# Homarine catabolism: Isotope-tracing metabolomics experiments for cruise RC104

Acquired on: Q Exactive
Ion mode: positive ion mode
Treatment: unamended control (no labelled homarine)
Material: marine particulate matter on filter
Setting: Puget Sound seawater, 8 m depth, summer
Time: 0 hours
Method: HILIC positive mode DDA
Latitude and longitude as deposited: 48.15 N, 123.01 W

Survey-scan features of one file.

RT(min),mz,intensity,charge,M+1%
19.08,196.975,8.0e3,-,-
19.08,503.911,7.5e3,-,-
19.08,118.123,6.6e3,-,-
19.08,149.117,6.3e3,-,-
19.10,226.159,9.4e3,-,-
19.10,237.954,9.3e3,-,-
19.10,88.113,8.5e3,-,-
19.12,498.915,7.4e3,-,-
19.12,186.036,7.3e3,-,-
19.12,288.924,7.1e3,-,-
19.15,198.962,6.6e3,-,-
19.15,254.999,6.2e3,-,-
19.17,229.072,9.0e3,-,-
19.17,384.402,8.7e3,-,-
19.17,110.060,6.7e3,-,-
19.17,274.998,6.3e3,-,-
19.20,232.114,7.5e3,-,-
19.20,175.990,6.5e3,-,-
19.20,502.914,6.2e3,-,-
19.20,145.019,6.2e3,-,-
19.22,319.114,8.3e3,-,-
19.22,124.097,8.2e3,-,-
19.22,87.056,6.8e3,-,-
19.22,196.961,6.1e3,-,-
19.25,236.074,1.7e4,-,-
19.25,77.039,1.3e4,-,-
19.25,181.163,8.5e3,-,-
19.25,142.996,7.0e3,-,-
19.25,243.206,7.0e3,-,-
19.25,192.954,6.6e3,-,-
19.25,180.073,6.2e3,-,-
19.27,156.983,1.9e4,-,-
19.27,418.951,1.1e4,-,-
19.29,84.012,4.3e4,-,-
19.29,257.153,1.0e4,-,-
19.29,183.035,9.1e3,-,-
19.29,202.918,6.4e3,-,-
19.29,141.113,6.3e3,-,-
19.29,81.521,6.1e3,-,-
19.32,142.048,1.3e4,-,-
19.32,101.108,7.8e3,-,-
19.32,241.010,6.8e3,-,-
19.32,214.902,6.5e3,-,-
19.34,286.985,6.4e3,-,-
19.34,348.947,5.8e3,-,-
19.37,284.197,2.2e4,-,-
19.37,498.950,8.8e3,-,-
19.37,73.040,7.9e3,-,-
19.37,362.927,7.5e3,-,-
19.37,128.107,6.1e3,-,-
19.39,203.006,9.0e3,-,-
19.39,179.064,7.9e3,-,-
19.39,102.067,7.0e3,-,-
19.39,230.084,6.6e3,-,-
19.41,123.394,7.5e3,-,-
19.41,109.101,7.3e3,-,-
19.41,144.031,7.2e3,-,-
19.41,304.993,6.2e3,-,-
19.44,156.077,1.3e4,-,-
19.44,222.112,6.3e3,-,-
19.44,144.927,6.1e3,-,-
19.44,327.943,5.9e3,-,-
19.46,130.097,1.6e4,-,-
19.46,224.036,6.4e3,-,-
19.48,162.128,7.1e3,-,-
19.48,238.115,7.1e3,-,-
19.48,240.142,6.3e3,-,-
19.48,170.925,6.0e3,-,-
19.51,415.981,6.0e3,-,-
19.53,309.954,7.8e3,-,-
19.53,354.977,7.0e3,-,-
19.53,165.030,6.4e3,-,-
19.53,145.019,6.2e3,-,-
19.56,127.098,2.2e4,-,-
19.56,176.122,1.3e4,-,-
19.56,115.060,8.6e3,-,-
19.56,253.952,6.4e3,-,-
19.56,324.216,6.3e3,-,-
19.56,198.962,6.1e3,-,-
19.58,392.287,1.2e4,-,-
19.58,389.905,6.1e3,-,-
19.61,165.064,2.6e4,-,-
19.61,98.985,8.3e3,-,-
19.61,232.114,7.6e3,-,-
19.61,149.117,7.2e3,-,-
19.61,495.883,7.1e3,-,-
19.61,144.102,6.6e3,-,-
19.63,344.955,7.0e3,-,-
19.63,253.961,6.2e3,-,-
19.65,305.956,8.4e3,-,-
19.68,142.048,1.3e4,-,-
19.70,112.087,9.5e3,-,-
19.70,502.914,8.2e3,-,-
19.70,187.126,7.4e3,-,-
19.70,503.911,7.3e3,-,-
19.70,188.923,7.2e3,-,-
19.70,416.978,6.4e3,-,-
19.72,163.075,9.1e3,-,-
19.75,88.113,7.2e3,-,-
19.75,145.028,6.3e3,-,-
